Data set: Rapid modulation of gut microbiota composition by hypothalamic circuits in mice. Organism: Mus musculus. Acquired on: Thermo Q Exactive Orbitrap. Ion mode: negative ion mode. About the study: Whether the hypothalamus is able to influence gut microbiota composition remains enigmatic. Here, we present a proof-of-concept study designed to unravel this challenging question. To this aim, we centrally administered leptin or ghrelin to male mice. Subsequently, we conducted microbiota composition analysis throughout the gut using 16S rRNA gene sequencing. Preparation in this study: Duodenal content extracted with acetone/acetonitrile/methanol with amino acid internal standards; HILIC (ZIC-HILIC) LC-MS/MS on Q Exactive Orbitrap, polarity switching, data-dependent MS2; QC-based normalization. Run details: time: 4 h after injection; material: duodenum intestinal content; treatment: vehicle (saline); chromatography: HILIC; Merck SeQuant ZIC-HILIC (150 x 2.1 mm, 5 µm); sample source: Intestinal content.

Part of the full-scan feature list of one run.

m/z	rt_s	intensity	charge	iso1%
289.111	198	1.0e6	-	-
320.117	198	8.1e5	-	-
128.070	198	7.7e5	-	-
527.267	198	6.6e5	-	-
547.295	198	4.0e5	-	-
91.991	198	3.8e5	-	-
193.018	198	3.3e5	-	-
554.316	198	2.8e5	-	-
556.332	198	2.3e5	-	-
325.185	198	2.2e5	-	-
378.159	198	2.2e5	-	-
308.117	198	2.2e5	-	-
128.321	198	2.0e5	-	-
82.946	198	1.9e5	-	-
72.993	198	1.9e5	-	-
165.024	198	1.8e5	-	-
293.106	198	1.7e5	-	-
374.165	198	1.7e5	-	-
302.136	198	1.6e5	-	-
118.905	198	1.6e5	-	-
139.005	198	1.5e5	-	-
401.182	198	1.4e5	-	-
79.956	198	1.4e5	-	-
200.057	198	1.3e5	-	-
137.025	198	1.3e5	-	-
114.021	198	1.2e5	-	-
334.133	198	1.1e5	-	-
136.893	198	1.1e5	-	-
236.060	198	1.1e5	-	-
185.004	198	1.0e5	-	-
153.032	198	9.4e4	-	-
125.000	198	9.3e4	-	-
373.173	198	8.1e4	-	-
69.009	198	8.0e4	-	-
88.005	198	7.1e4	-	-
486.225	198	7.1e4	-	-
140.987	198	7.0e4	-	-
126.032	198	6.7e4	-	-
225.088	198	6.4e4	-	-
194.989	198	6.3e4	-	-
126.930	198	6.2e4	-	-
251.023	198	6.1e4	-	-
80.964	198	5.7e4	-	-
427.198	198	4.9e4	-	-
161.047	201	8.3e5	-	-
133.015	201	7.5e5	-	-
238.022	201	7.2e5	-	-
133.052	201	6.9e5	-	-
210.008	201	6.8e5	-	-
164.987	201	6.5e5	-	-
286.999	201	6.1e5	-	-
203.003	201	6.0e5	-	-
124.576	201	6.0e5	-	-
159.031	201	5.8e5	-	-
510.289	201	5.4e5	-	-
211.025	201	5.2e5	-	-
339.055	201	5.2e5	-	-
130.931	201	4.6e5	-	-
296.982	201	4.4e5	-	-
247.003	201	4.1e5	-	-
220.963	201	4.1e5	-	-
690.319	201	3.9e5	-	-
723.498	201	3.7e5	1	45
174.024	201	3.7e5	-	-
134.896	201	3.5e5	-	-
225.045	201	3.5e5	-	-
375.167	201	3.1e5	-	-
349.003	201	2.7e5	-	-
484.274	201	2.5e5	-	-
393.196	201	2.5e5	-	-
88.989	201	2.5e5	-	-
84.010	201	2.4e5	-	-
294.102	201	2.4e5	-	-
310.932	201	2.4e5	-	-
120.998	201	2.3e5	-	-
177.041	201	2.3e5	-	-
167.036	201	2.3e5	-	-
79.957	201	2.2e5	-	-
183.007	201	2.2e5	-	-
273.008	201	2.2e5	-	-
160.063	201	2.2e5	-	-
265.148	201	2.1e5	-	-
318.102	201	2.0e5	-	-
311.169	201	2.0e5	-	-
677.357	201	2.0e5	-	-
303.031	201	1.9e5	-	-
122.977	201	1.9e5	-	-
178.978	201	1.7e5	-	-
529.284	201	1.7e5	-	-
444.208	201	1.6e5	-	-
203.057	201	1.6e5	-	-
277.002	201	1.6e5	-	-
359.081	201	1.5e5	-	-
61.987	201	1.5e5	-	-
107.995	201	1.5e5	-	-
307.086	201	1.3e5	-	-
126.021	201	1.3e5	-	-
84.944	201	1.3e5	-	-
445.209	201	1.3e5	-	-
190.019	201	1.0e5	-	-
339.200	201	1.0e5	-	-
719.468	201	9.7e4	-	-
138.972	201	9.5e4	-	-
62.985	201	9.3e4	-	-
175.062	201	8.8e4	-	-
747.498	201	8.3e4	-	-
185.046	201	7.3e4	-	-
201.041	201	7.3e4	-	-
150.993	201	7.3e4	-	-
375.275	201	5.4e4	-	-
162.895	201	4.7e4	-	-
218.997	204	6.4e5	-	-
132.869	204	6.1e5	-	-
241.012	204	5.9e5	-	-
685.340	204	5.6e5	-	-
91.001	204	5.3e5	-	-
196.008	204	4.2e5	-	-
695.468	204	4.1e5	1	42
199.073	204	3.9e5	-	-
167.039	204	3.8e5	-	-
224.057	204	3.1e5	-	-
318.113	204	2.1e5	-	-
243.009	204	2.0e5	-	-
199.039	204	1.7e5	-	-
259.022	204	1.6e5	-	-
183.034	204	1.6e5	-	-
163.062	204	1.6e5	-	-
100.005	204	1.2e5	-	-
182.031	204	1.1e5	-	-
208.986	204	9.7e4	-	-
143.036	204	7.8e4	-	-
301.016	204	6.9e4	-	-
251.059	204	6.8e4	-	-
243.968	204	5.2e4	-	-
467.192	208	9.3e5	1	23
131.036	208	3.5e5	-	-
233.013	208	1.4e5	-	-
399.166	208	1.4e5	-	-
128.984	208	1.1e5	-	-
497.203	208	9.9e4	-	-
177.078	208	4.2e4	-	-
144.068	211	5.0e5	-	-
71.014	211	4.8e5	-	-
221.013	211	3.8e5	-	-
113.026	211	3.2e5	-	-
263.038	211	2.8e5	-	-
170.047	211	2.7e5	-	-
276.989	211	2.3e5	-	-
697.484	211	2.2e5	1	46
116.037	211	1.8e5	-	-
101.025	211	1.6e5	-	-
182.023	211	1.6e5	-	-
278.986	211	1.4e5	-	-
269.088	211	1.2e5	-	-
231.051	211	7.1e4	-	-
325.239	211	5.2e4	-	-
118.052	211	4.6e4	-	-
251.052	214	6.3e5	-	-
182.982	214	4.0e5	-	-
167.003	214	2.2e5	-	-
228.985	214	2.0e5	-	-
155.875	214	1.6e5	-	-
89.023	214	1.5e5	-	-
203.998	214	1.1e5	-	-
85.030	214	9.9e4	-	-
115.041	214	5.3e4	-	-
279.102	214	5.1e4	-	-
68.996	217	9.3e5	-	-
351.069	217	7.7e5	1	16
130.052	217	6.2e5	-	-
296.081	217	4.5e5	1	10
210.026	217	2.6e5	-	-
268.031	217	2.5e5	-	-
247.063	217	2.4e5	-	-
236.005	217	1.7e5	-	-
63.993	217	1.6e5	-	-
286.041	217	1.6e5	-	-
193.036	217	1.4e5	-	-
850.369	217	1.1e5	1	42
485.166	217	1.0e5	-	-
187.043	217	1.0e5	-	-
267.083	217	9.7e4	-	-
157.873	217	7.0e4	-	-
131.073	217	5.2e4	-	-
497.995	217	3.8e4	-	-
89.002	217	3.7e4	-	-
204.982	217	3.6e4	-	-
134.866	221	8.7e5	-	-
671.466	221	6.3e5	1	44
194.042	221	4.4e5	-	-
148.025	221	4.4e5	-	-
699.499	221	4.2e5	1	39
330.024	221	3.7e5	-	-
136.864	221	3.5e5	-	-
192.034	221	2.4e5	-	-
174.042	221	1.3e5	-	-
204.088	221	8.5e4	-	-
138.861	221	6.7e4	-	-
734.462	221	6.5e4	-	-
492.227	221	5.6e4	-	-
762.497	221	4.9e4	-	-
157.015	221	3.3e4	-	-
150.036	224	9.3e5	-	-
232.065	224	7.4e5	-	-
88.041	224	2.5e5	-	-
333.029	224	2.3e5	-	-
248.078	224	1.9e5	-	-
202.073	224	1.2e5	-	-
181.996	224	1.2e5	-	-
217.083	224	1.2e5	-	-
176.003	224	8.8e4	-	-
291.018	224	6.7e4	-	-
803.396	224	6.2e4	-	-
134.037	224	3.0e4	-	-
90.028	227	5.4e5	-	-
304.097	227	2.4e5	-	-
194.050	227	8.5e4	-	-
393.065	227	7.9e4	-	-
248.060	227	7.1e4	-	-
717.473	227	5.7e4	1	56
234.061	227	4.8e4	-	-
102.021	227	3.9e4	-	-
335.135	227	3.3e4	-	-
403.198	227	3.3e4	-	-
161.027	227	3.1e4	-	-
91.023	227	3.0e4	-	-
70.948	227	2.0e4	-	-
142.052	231	6.3e5	-	-
186.042	231	1.3e5	-	-
249.036	231	7.8e4	-	-
397.096	231	7.7e4	-	-
685.341	231	6.9e4	-	-
124.826	231	5.4e4	-	-
137.000	231	4.2e4	-	-
258.991	234	9.7e5	1	10
194.998	234	8.6e5	-	-
499.330	234	1.2e5	-	-
306.101	234	9.2e4	-	-
498.350	234	7.8e4	-	-
313.086	234	6.2e4	-	-
229.013	234	5.6e4	-	-
361.150	234	4.2e4	-	-
467.302	234	2.9e4	-	-
91.001	237	5.0e5	-	-
479.149	237	8.1e4	-	-
209.013	237	4.7e4	-	-
198.042	237	4.1e4	-	-
136.016	237	3.8e4	-	-
648.343	237	3.4e4	-	-
90.028	240	5.2e5	-	-
218.997	240	1.6e5	-	-
216.981	240	1.1e5	-	-
543.278	240	8.3e4	-	-
151.008	240	7.2e4	-	-
222.027	240	5.0e4	-	-
313.239	240	3.2e4	-	-
329.031	244	5.2e5	1	9
484.274	244	4.2e5	1	34
91.991	244	1.3e5	-	-
507.223	244	1.1e5	-	-
394.154	244	5.7e4	-	-
322.133	244	5.2e4	-	-
79.955	244	4.4e4	-	-
295.122	244	4.0e4	-	-
188.011	244	3.6e4	-	-
112.025	244	3.1e4	-	-
226.003	247	1.3e5	-	-
366.985	247	1.1e5	-	-
297.065	247	1.0e5	-	-
646.327	247	1.0e5	-	-
128.070	247	8.5e4	-	-
163.008	250	9.8e5	-	-
176.057	250	3.6e5	-	-
303.018	250	1.6e5	-	-
204.088	250	1.3e5	-	-
179.036	250	1.3e5	-	-
527.267	250	5.5e4	-	-
453.305	250	3.0e4	-	-
219.032	254	4.5e5	-	-
209.067	254	2.3e5	-	-
199.038	254	1.8e5	-	-
203.037	254	1.6e5	-	-
90.981	254	1.5e5	-	-
225.008	254	1.4e5	-	-
218.036	254	1.2e5	-	-
140.011	254	1.0e5	-	-
307.094	254	8.4e4	-	-
242.067	254	7.9e4	-	-
263.058	254	7.5e4	-	-
797.536	254	5.9e4	-	-
162.024	254	4.7e4	-	-
240.001	254	4.3e4	-	-
201.035	254	4.1e4	-	-
202.041	254	3.9e4	-	-
494.258	257	6.5e5	1	24
191.057	257	3.6e5	-	-
245.114	257	2.9e5	-	-
556.332	257	2.6e5	1	31
769.506	257	2.5e5	1	42
173.057	257	2.3e5	-	-
205.072	257	1.8e5	-	-
181.019	257	1.7e5	-	-
373.173	257	1.6e5	-	-
105.024	257	1.5e5	-	-
145.015	257	1.3e5	-	-
232.963	257	1.3e5	-	-
166.052	257	1.2e5	-	-
494.312	257	9.8e4	-	-
663.377	257	8.6e4	-	-
138.032	257	8.5e4	-	-
542.315	257	8.4e4	-	-
359.081	257	7.3e4	-	-
209.050	257	6.7e4	-	-
173.047	257	6.5e4	-	-
308.110	257	6.3e4	-	-
316.997	257	6.1e4	-	-
130.024	257	5.9e4	-	-
204.945	257	5.8e4	-	-
231.992	257	5.4e4	-	-
227.023	257	5.1e4	-	-
158.011	257	3.5e4	-	-
119.036	260	8.5e5	-	-
103.005	260	7.3e5	-	-
168.016	260	4.4e5	-	-
259.093	260	2.8e5	-	-
208.029	260	2.6e5	-	-
186.078	260	2.1e5	-	-
280.078	260	2.0e5	-	-
206.046	260	2.0e5	-	-
253.060	260	1.2e5	-	-
140.997	260	1.2e5	-	-
478.212	260	1.1e5	-	-
254.052	260	7.8e4	-	-
297.084	260	7.1e4	-	-
160.898	260	5.5e4	-	-
416.193	260	5.0e4	-	-
521.238	260	4.8e4	-	-
213.000	260	4.3e4	-	-
68.996	263	9.9e5	-	-
329.085	263	5.8e5	-	-
183.042	263	4.4e5	-	-
329.103	263	3.3e5	1	18
356.121	263	2.9e5	-	-
227.068	263	2.6e5	-	-
93.047	263	2.5e5	-	-
266.089	263	2.4e5	-	-
771.521	263	1.7e5	1	47
528.263	263	1.7e5	1	30
439.161	263	1.6e5	-	-
206.997	263	1.4e5	-	-
284.071	263	1.4e5	-	-
183.005	263	1.4e5	-	-
167.036	263	1.0e5	-	-
511.255	263	9.8e4	-	-
210.045	263	8.0e4	-	-
234.960	263	7.6e4	-	-
380.082	263	6.5e4	-	-
298.050	263	6.0e4	-	-
193.018	263	6.0e4	-	-
311.062	263	5.5e4	-	-
261.019	263	5.4e4	-	-
117.023	263	4.7e4	-	-
187.098	263	4.7e4	-	-
163.016	263	4.7e4	-	-
716.385	263	4.3e4	-	-
125.037	263	4.1e4	-	-
203.056	263	3.1e4	-	-
335.135	263	3.1e4	-	-
243.062	267	9.6e5	1	10
745.503	267	9.0e5	1	49
218.067	267	7.4e5	-	-
773.536	267	7.0e5	1	50
554.316	267	6.4e5	1	34
200.032	267	3.4e5	-	-
775.550	267	3.0e5	1	35
221.013	267	1.8e5	-	-
220.977	267	1.3e5	-	-
251.059	267	9.1e4	-	-
156.965	267	8.3e4	-	-
79.956	267	6.6e4	-	-
304.050	267	6.6e4	-	-
367.013	267	6.5e4	-	-
241.047	267	6.5e4	-	-
371.194	267	6.0e4	-	-
351.116	267	5.7e4	-	-
422.153	267	5.3e4	-	-
90.993	267	4.8e4	-	-
267.047	267	4.3e4	-	-
290.019	267	4.1e4	-	-
120.022	267	3.4e4	-	-
130.052	270	3.6e5	-	-
182.972	270	3.7e4	-	-
143.036	273	9.0e4	-	-
270.146	273	8.4e4	-	-
543.262	273	8.1e4	-	-
324.096	273	7.6e4	-	-
883.556	273	5.7e4	-	-
321.075	273	5.2e4	-	-
91.018	273	4.4e4	-	-
453.286	273	3.9e4	-	-
